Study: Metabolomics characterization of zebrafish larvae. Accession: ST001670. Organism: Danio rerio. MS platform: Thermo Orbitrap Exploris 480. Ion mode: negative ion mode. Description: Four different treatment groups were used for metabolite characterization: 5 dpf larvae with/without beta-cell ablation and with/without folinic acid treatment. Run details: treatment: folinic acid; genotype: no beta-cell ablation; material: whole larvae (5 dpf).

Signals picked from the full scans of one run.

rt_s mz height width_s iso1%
293 145.014 1.2e5 40 -
293 762.577 1.2e5 31 -
293 149.064 1.1e5 14 -
293 83.014 6.7e4 29 -
294 150.067 4.2e5 16 -
294 343.098 7.5e4 14 -
295 133.060 1.4e5 14 -
296 349.098 2.2e5 31 17
296 263.140 9.9e4 17 -
297 99.009 6.2e5 15 -
297 116.929 4.3e5 10 -
297 106.078 6.6e4 12 -
297 864.530 5.9e4 21 54
298 111.009 2.6e5 14 -
298 109.041 1.9e5 93 -
299 874.560 2.2e5 25 55
299 164.035 8.8e4 18 -
299 481.247 7.0e4 16 -
299 765.576 6.4e4 22 -
299 282.252 7.3e4 81 -
300 109.986 1.0e5 59 -
300 293.151 8.3e4 19 -
300 354.048 7.3e4 12 -
301 871.560 4.6e5 31 53
301 244.175 1.2e5 19 -
301 117.028 1.1e5 16 -
301 888.576 1.0e5 22 63
302 786.508 2.8e5 31 51
302 323.062 8.0e4 12 -
302 162.021 4.4e5 14 7
302 172.958 1.2e5 5 -
302 155.010 1.2e5 14 -
303 171.066 3.6e5 20 -
305 161.017 6.9e4 13 -
306 324.060 5.3e5 27 -
306 257.206 7.1e4 20 -
308 116.929 4.0e5 4 -
308 134.047 3.0e5 22 -
308 325.064 6.0e4 25 -
308 143.046 8.8e4 16 -
